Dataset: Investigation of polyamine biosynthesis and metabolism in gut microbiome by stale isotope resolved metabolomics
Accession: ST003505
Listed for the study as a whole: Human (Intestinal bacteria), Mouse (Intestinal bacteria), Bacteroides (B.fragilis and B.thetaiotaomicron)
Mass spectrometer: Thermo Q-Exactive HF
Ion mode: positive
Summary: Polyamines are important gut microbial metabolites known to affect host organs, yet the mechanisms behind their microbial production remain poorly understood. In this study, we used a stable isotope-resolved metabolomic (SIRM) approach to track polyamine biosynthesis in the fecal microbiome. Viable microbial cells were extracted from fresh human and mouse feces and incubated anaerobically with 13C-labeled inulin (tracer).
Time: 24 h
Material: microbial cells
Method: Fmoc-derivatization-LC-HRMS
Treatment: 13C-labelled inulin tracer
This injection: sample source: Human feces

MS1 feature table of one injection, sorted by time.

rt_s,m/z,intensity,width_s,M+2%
838,428.360,5.1e5,9,-
838,371.100,6.2e5,12,-
840,130.119,1.3e6,3,-
841,131.156,1.7e6,3,-
842,130.120,1.2e6,4,-
842,163.148,5.3e5,9,-
842,208.169,1.7e6,9,-
842,198.185,1.0e6,10,-
842,88.113,3.0e6,5,-
842,209.153,1.9e6,9,-
842,408.308,1.4e6,10,-
842,173.132,1.1e6,9,-
842,191.143,1.1e6,9,-
842,244.190,1.1e6,8,-
843,228.195,2.3e6,10,-
843,131.157,1.6e6,1,-
847,88.113,2.9e6,3,-
849,130.119,1.2e6,4,-
850,131.156,1.8e6,1,-
854,328.320,1.1e6,6,-
855,130.199,1.3e6,4,-
856,130.119,1.5e6,2,-
857,347.315,7.0e5,9,-
857,303.289,2.2e6,8,-
857,364.341,7.3e5,8,-
857,320.315,7.1e5,8,-
858,130.199,1.3e6,4,-
858,130.121,6.1e5,2,-
860,130.118,1.3e6,2,-
860,131.156,1.8e6,1,-
862,88.113,3.2e6,3,-
862,191.143,5.2e5,9,-
864,131.156,1.8e6,7,-
864,244.190,2.7e6,9,-
864,208.169,7.5e5,10,-
864,227.183,5.1e5,8,-
865,209.153,8.7e5,10,-
865,408.308,7.4e5,8,-
865,229.199,5.5e5,9,-
865,173.132,5.2e5,9,-
865,88.113,3.2e6,4,-
865,198.185,6.3e5,8,-
869,131.156,1.7e6,6,-
871,130.199,1.3e6,2,-
875,88.113,3.1e6,2,-
875,131.156,1.9e6,4,-
876,384.346,1.6e6,15,-
878,130.119,1.3e6,2,-
880,131.156,1.6e6,7,-
884,131.156,1.7e6,5,-
884,406.328,1.2e6,13,-
885,130.198,1.3e6,4,-
885,130.146,5.2e5,2,-
886,88.112,3.2e6,5,-
886,130.118,1.2e6,2,-
887,341.268,1.6e6,8,-
887,114.091,1.2e6,81,-
887,405.244,8.8e5,9,-
887,352.339,6.8e5,10,-
887,392.110,5.7e5,11,-
887,370.128,5.6e5,43,-
887,118.086,5.5e5,21,-
891,130.120,1.5e6,6,-
891,130.167,1.4e6,2,-
893,131.157,1.5e6,2,-
893,130.119,1.3e6,3,-
894,130.198,1.4e6,4,-
895,102.128,3.2e6,2,-
897,130.200,1.2e6,2,-
897,131.156,1.8e6,6,-
898,130.198,1.1e6,2,-
899,130.120,1.1e6,1,-
899,130.199,1.4e6,5,-
900,80.050,1.4e6,18,-
901,130.119,1.4e6,2,-
903,101.071,8.3e5,77,-
905,130.118,1.5e6,2,-
906,130.120,1.2e6,3,-
907,131.156,1.7e6,2,-
907,130.199,1.3e6,3,-
908,88.113,3.1e6,1,-
908,130.118,1.2e6,2,-
908,130.176,5.3e5,1,-
910,130.166,2.0e6,2,-
910,130.169,6.9e5,2,-
910,131.156,1.8e6,3,-
910,130.119,1.4e6,6,-
911,88.113,3.2e6,4,-
911,389.362,7.3e5,11,-
912,131.156,1.8e6,3,-
912,130.120,1.4e6,2,-
914,130.199,1.3e6,4,-
916,284.294,7.5e5,10,-
917,88.113,3.1e6,1,-
918,130.199,1.3e6,3,-
918,130.118,1.2e6,1,-
919,88.113,2.9e6,2,-
919,131.156,1.8e6,3,-
920,131.156,1.7e6,1,-
921,80.050,1.5e6,29,-
923,131.156,1.8e6,2,-
923,130.120,9.8e5,1,-
924,88.113,3.2e6,2,-
925,130.119,1.4e6,2,-
926,130.120,1.1e6,2,-
927,131.156,2.0e6,2,-
928,88.113,3.1e6,3,-
928,310.310,2.2e6,12,-
929,130.199,1.4e6,8,-
931,101.071,8.3e5,30,-
932,131.156,1.8e6,3,-
932,130.199,1.3e6,2,-
934,80.050,1.4e6,6,-
935,130.121,9.3e5,3,-
935,130.199,1.4e6,3,-
935,131.156,1.4e6,2,-
936,130.120,1.4e6,2,-
937,130.166,2.7e6,1,-
937,131.166,5.4e5,3,-
939,124.087,2.0e6,150,-
939,131.156,1.9e6,5,-
940,131.156,1.8e6,2,-
941,130.118,9.0e5,1,-
943,131.156,1.9e6,4,-
947,130.119,1.5e6,4,-
948,88.113,3.2e6,4,-
949,130.199,1.3e6,3,-
951,130.119,1.4e6,3,-
952,131.156,1.9e6,2,-
952,361.331,6.9e5,11,-
954,130.199,1.4e6,6,-
954,130.118,1.2e6,1,-
955,130.120,1.4e6,2,-
956,88.113,3.2e6,4,-
959,88.113,3.1e6,4,-
963,337.329,5.4e5,11,-
963,131.156,1.8e6,5,-
965,267.268,1.1e6,15,-
965,88.113,3.2e6,4,-
965,336.325,2.2e6,9,-
966,130.119,1.3e6,2,-
967,107.049,1.1e6,29,-
968,131.156,2.0e6,6,-
970,130.199,1.4e6,2,-
972,107.049,1.4e6,4,-
975,114.092,1.4e6,25,-
976,131.156,1.8e6,8,-
978,99.513,1.1e6,3,-
978,100.510,6.0e5,3,-
979,99.513,1.8e6,2,-
980,107.049,2.8e6,2,-
981,107.049,3.0e6,2,-
981,132.165,1.9e6,438,-
981,131.156,1.8e6,4,-
981,114.091,1.5e6,3,-
981,101.060,1.5e6,10,-
983,108.518,1.8e6,4,-
984,100.511,2.1e6,1,-
984,101.060,1.8e6,4,-
984,104.050,5.9e5,9,-
985,111.020,2.3e6,3,-
985,130.168,8.3e5,2,-
986,117.960,2.0e6,3,-
986,130.199,1.4e6,3,-
986,130.165,3.1e6,16,-
986,130.118,1.3e6,2,-
986,130.167,1.1e6,2,-
987,116.143,5.7e5,26,-
987,109.515,1.8e6,4,-
987,89.060,1.6e6,8,-
988,101.060,2.8e6,3,-
989,131.156,1.8e6,6,-
989,98.962,1.3e6,4,-
989,112.018,2.8e6,7,-
989,80.050,1.8e6,58,-
989,101.509,1.2e6,3,-
989,90.507,7.6e5,3,-
989,111.522,6.3e5,4,-
990,88.113,3.2e6,2,-
990,81.070,1.2e6,8,-
990,101.060,3.1e6,2,-
990,114.092,2.4e6,9,-
991,133.975,1.2e6,11,-
991,101.012,6.4e5,9,-
991,165.991,1.9e6,8,-
991,138.980,1.8e6,10,-
991,156.990,1.1e6,8,-
991,184.001,9.1e5,8,-
991,167.986,9.0e5,8,-
991,98.962,1.9e6,7,-
991,89.002,6.7e5,5,-
991,110.514,5.9e5,9,-
991,78.999,5.8e5,3,-
992,81.070,1.6e6,4,-
992,130.119,1.4e6,2,-
992,97.010,1.1e6,10,-
992,141.983,1.9e6,8,-
992,118.086,9.0e5,60,-
992,90.507,6.7e5,1,-
992,109.515,2.6e6,10,-
